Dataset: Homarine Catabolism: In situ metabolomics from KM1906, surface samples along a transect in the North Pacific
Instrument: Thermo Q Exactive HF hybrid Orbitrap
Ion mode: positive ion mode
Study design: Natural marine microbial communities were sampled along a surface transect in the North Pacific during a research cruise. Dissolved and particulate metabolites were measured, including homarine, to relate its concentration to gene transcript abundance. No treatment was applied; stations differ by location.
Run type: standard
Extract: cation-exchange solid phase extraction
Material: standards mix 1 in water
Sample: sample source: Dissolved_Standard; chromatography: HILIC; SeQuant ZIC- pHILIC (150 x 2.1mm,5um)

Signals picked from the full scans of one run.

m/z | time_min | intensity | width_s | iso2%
158.165 | 7.76 | 4.4e4 | 34 | -
216.095 | 7.76 | 3.7e4 | 15 | -
193.134 | 7.76 | 3.1e4 | 10 | -
129.066 | 7.76 | 3.1e4 | 24 | -
140.986 | 7.77 | 3.3e4 | 23 | -
136.076 | 7.77 | 3.2e4 | 22 | -
89.035 | 7.77 | 3.0e4 | 13 | -
128.107 | 7.77 | 2.9e4 | 32 | -
143.107 | 7.77 | 2.8e4 | 17 | -
344.299 | 7.77 | 2.4e4 | 7 | -
139.050 | 7.79 | 1.1e5 | 25 | -
257.153 | 7.79 | 3.1e4 | 10 | -
150.092 | 7.79 | 2.7e4 | 8 | -
185.081 | 7.79 | 2.6e4 | 7 | -
188.176 | 7.82 | 3.2e4 | 19 | -
89.060 | 7.82 | 2.8e4 | 14 | -
226.211 | 7.82 | 2.6e4 | 7 | -
294.952 | 7.82 | 2.4e4 | 7 | -
144.928 | 7.83 | 4.2e4 | 49 | -
396.917 | 7.83 | 3.5e4 | 31 | -
125.082 | 7.83 | 2.9e4 | 6 | -
147.931 | 7.83 | 2.5e4 | 9 | -
230.085 | 7.85 | 2.6e4 | 12 | -
160.097 | 7.87 | 2.4e4 | 14 | -
213.149 | 7.88 | 3.2e4 | 42 | -
663.454 | 7.88 | 2.5e4 | 16 | -
158.118 | 7.93 | 2.6e4 | 17 | -
243.207 | 7.95 | 2.8e4 | 23 | -
193.134 | 7.95 | 2.8e4 | 11 | -
399.251 | 7.96 | 2.8e4 | 17 | -
164.007 | 7.96 | 2.6e4 | 7 | -
112.980 | 7.98 | 1.1e5 | 68 | -
105.070 | 7.98 | 2.9e4 | 5 | -
109.077 | 7.98 | 2.7e4 | 16 | -
192.889 | 7.99 | 2.5e4 | 8 | -
215.164 | 7.99 | 2.5e4 | 20 | -
256.166 | 8.01 | 2.5e4 | 8 | -
87.064 | 8.01 | 2.4e4 | 12 | -
167.093 | 8.02 | 3.5e4 | 50 | -
366.373 | 8.02 | 3.0e4 | 28 | -
258.207 | 8.02 | 2.7e4 | 13 | -
165.091 | 8.02 | 2.5e4 | 15 | -
297.243 | 8.04 | 3.7e4 | 42 | -
259.130 | 8.04 | 3.2e4 | 51 | -
228.123 | 8.04 | 2.4e4 | 10 | -
184.064 | 8.06 | 9.3e4 | 4 | -
94.066 | 8.06 | 9.3e4 | 46 | -
122.060 | 8.06 | 3.5e4 | 55 | -
128.071 | 8.06 | 3.1e4 | 28 | -
143.082 | 8.06 | 2.7e4 | 22 | -
120.081 | 8.06 | 2.7e4 | 26 | -
125.082 | 8.06 | 2.6e4 | 6 | -
439.354 | 8.06 | 2.6e4 | 16 | -
172.153 | 8.06 | 2.6e4 | 12 | -
140.059 | 8.07 | 6.1e4 | 18 | -
181.014 | 8.07 | 4.0e4 | 16 | -
269.248 | 8.07 | 3.4e4 | 27 | -
157.123 | 8.07 | 3.1e4 | 31 | -
286.238 | 8.07 | 3.1e4 | 10 | -
124.040 | 8.07 | 2.6e4 | 14 | -
157.170 | 8.07 | 2.5e4 | 25 | -
322.186 | 8.07 | 2.5e4 | 7 | -
210.930 | 8.07 | 2.5e4 | 6 | -
380.192 | 8.07 | 2.4e4 | 11 | -
62.983 | 8.09 | 1.2e5 | 76 | -
127.087 | 8.09 | 2.8e4 | 30 | -
84.045 | 8.09 | 2.8e4 | 7 | -
199.133 | 8.09 | 2.5e4 | 25 | -
104.347 | 8.10 | 4.9e4 | 7 | -
384.359 | 8.10 | 3.7e4 | 34 | -
101.108 | 8.10 | 3.6e4 | 38 | -
252.109 | 8.10 | 3.5e4 | 27 | -
536.166 | 8.10 | 2.9e4 | 4 | -
160.097 | 8.10 | 2.6e4 | 8 | -
73.085 | 8.12 | 8.1e4 | 7 | -
313.176 | 8.12 | 2.4e4 | 23 | -
88.051 | 8.13 | 4.2e4 | 61 | -
164.921 | 8.13 | 3.9e4 | 20 | -
142.086 | 8.13 | 2.9e4 | 21 | -
294.952 | 8.13 | 2.7e4 | 16 | -
106.053 | 8.15 | 2.5e4 | 21 | -
230.917 | 8.16 | 3.7e4 | 48 | -
216.067 | 8.16 | 3.4e4 | 20 | -
104.127 | 8.16 | 3.2e4 | 5 | -
109.077 | 8.16 | 3.1e4 | 7 | -
225.185 | 8.16 | 2.9e4 | 22 | -
148.035 | 8.18 | 5.1e4 | 16 | -
493.328 | 8.18 | 3.5e4 | 45 | -
132.061 | 8.18 | 3.2e4 | 26 | -
412.105 | 8.18 | 2.9e4 | 22 | -
113.035 | 8.18 | 2.7e4 | 26 | -
457.000 | 8.18 | 2.7e4 | 6 | -
211.108 | 8.18 | 2.6e4 | 11 | -
104.015 | 8.18 | 2.5e4 | 6 | -
104.150 | 8.18 | 2.5e4 | 14 | -
464.374 | 8.18 | 2.4e4 | 9 | -
159.113 | 8.19 | 5.3e4 | 21 | -
120.091 | 8.19 | 4.8e4 | 20 | -
227.274 | 8.19 | 4.2e4 | 21 | -
126.053 | 8.19 | 3.3e4 | 23 | -
213.073 | 8.19 | 3.2e4 | 33 | -
132.965 | 8.19 | 3.0e4 | 50 | -
186.069 | 8.21 | 3.3e4 | 15 | -
117.103 | 8.21 | 2.9e4 | 63 | -
153.994 | 8.21 | 2.5e4 | 25 | -
200.122 | 8.21 | 2.4e4 | 14 | -
399.109 | 8.22 | 5.7e4 | 20 | -
209.018 | 8.22 | 4.6e4 | 18 | -
316.189 | 8.22 | 4.6e4 | 33 | -
197.154 | 8.22 | 4.4e4 | 61 | -
425.267 | 8.22 | 3.0e4 | 17 | -
187.103 | 8.22 | 2.9e4 | 8 | -
400.888 | 8.24 | 5.5e4 | 19 | -
663.455 | 8.24 | 3.4e4 | 8 | -
131.163 | 8.24 | 3.2e4 | 30 | -
160.023 | 8.24 | 3.1e4 | 13 | -
144.066 | 8.24 | 2.9e4 | 6 | -
119.086 | 8.24 | 2.8e4 | 24 | -
147.931 | 8.24 | 2.5e4 | 29 | -
146.077 | 8.25 | 7.8e4 | 21 | -
162.050 | 8.25 | 7.7e4 | 20 | -
147.080 | 8.25 | 3.6e4 | 32 | -
193.134 | 8.25 | 3.1e4 | 7 | -
266.173 | 8.25 | 2.9e4 | 18 | -
99.092 | 8.25 | 2.7e4 | 8 | -
216.160 | 8.25 | 2.6e4 | 11 | -
89.080 | 8.25 | 2.6e4 | 19 | -
172.097 | 8.27 | 4.9e4 | 87 | -
439.354 | 8.27 | 3.1e4 | 28 | -
332.186 | 8.27 | 2.8e4 | 16 | -
129.066 | 8.27 | 2.7e4 | 11 | -
151.097 | 8.29 | 4.5e4 | 42 | -
101.060 | 8.29 | 3.6e4 | 55 | -
242.187 | 8.29 | 3.3e4 | 34 | -
146.081 | 8.29 | 3.0e4 | 12 | -
213.160 | 8.29 | 2.5e4 | 6 | -
103.796 | 8.30 | 4.4e4 | 24 | -
145.105 | 8.30 | 4.1e4 | 15 | -
104.347 | 8.30 | 4.0e4 | 9 | -
202.043 | 8.32 | 3.1e4 | 19 | -
368.067 | 8.33 | 5.3e4 | 20 | -
112.087 | 8.33 | 2.9e4 | 44 | -
295.300 | 8.33 | 2.6e4 | 21 | -
103.993 | 8.33 | 2.6e4 | 11 | -
165.091 | 8.33 | 2.4e4 | 10 | -
193.095 | 8.35 | 2.9e4 | 7 | -
188.176 | 8.35 | 2.4e4 | 14 | -
411.989 | 8.36 | 4.0e4 | 24 | -
199.133 | 8.36 | 3.5e4 | 20 | -
122.082 | 8.36 | 3.4e4 | 10 | -
200.968 | 8.36 | 3.1e4 | 15 | -
262.144 | 8.36 | 3.0e4 | 13 | -
234.134 | 8.36 | 2.9e4 | 19 | -
169.002 | 8.36 | 2.9e4 | 10 | -
142.159 | 8.36 | 2.7e4 | 8 | -
195.138 | 8.36 | 2.7e4 | 16 | -
147.978 | 8.36 | 2.6e4 | 8 | -
396.917 | 8.38 | 2.8e4 | 6 | -
243.207 | 8.38 | 2.5e4 | 9 | -
123.056 | 8.39 | 3.5e4 | 44 | -
136.112 | 8.41 | 2.6e4 | 17 | -
382.131 | 8.42 | 3.3e4 | 16 | -
128.071 | 8.44 | 3.1e4 | 21 | -
148.039 | 8.45 | 2.6e4 | 17 | -
206.140 | 8.47 | 2.9e4 | 51 | -
251.070 | 8.47 | 2.9e4 | 14 | -
121.029 | 8.47 | 2.8e4 | 15 | -
131.118 | 8.47 | 2.4e4 | 6 | -
109.077 | 8.47 | 2.4e4 | 20 | -
69.045 | 8.48 | 9.0e4 | 13 | -
85.051 | 8.48 | 7.5e4 | 7 | -
120.056 | 8.48 | 6.3e4 | 7 | -
84.056 | 8.48 | 3.9e4 | 15 | -
164.092 | 8.48 | 3.5e4 | 45 | -
258.207 | 8.48 | 3.1e4 | 24 | -
253.253 | 8.48 | 3.0e4 | 14 | -
355.369 | 8.48 | 2.5e4 | 15 | -
289.176 | 8.48 | 2.5e4 | 5 | -
202.144 | 8.48 | 2.4e4 | 5 | -
96.056 | 8.50 | 6.6e4 | 6 | -
82.946 | 8.50 | 4.0e4 | 13 | -
112.087 | 8.50 | 3.6e4 | 21 | -
186.185 | 8.50 | 3.2e4 | 20 | -
159.022 | 8.50 | 2.9e4 | 10 | -
292.036 | 8.50 | 2.9e4 | 10 | -
150.058 | 8.50 | 2.6e4 | 6 | -
160.097 | 8.51 | 3.5e4 | 27 | -
154.086 | 8.51 | 3.3e4 | 20 | -
127.087 | 8.51 | 2.9e4 | 15 | -
127.112 | 8.51 | 2.5e4 | 17 | -
447.347 | 8.51 | 2.5e4 | 12 | -
148.112 | 8.51 | 2.4e4 | 5 | -
110.061 | 8.51 | 2.4e4 | 10 | -
111.044 | 8.51 | 2.4e4 | 5 | -
80.949 | 8.53 | 1.1e5 | 16 | -
226.108 | 8.53 | 3.8e4 | 64 | -
208.170 | 8.53 | 3.3e4 | 43 | -
115.076 | 8.53 | 2.9e4 | 13 | -
242.187 | 8.53 | 2.5e4 | 8 | -
98.072 | 8.54 | 7.8e4 | 32 | -
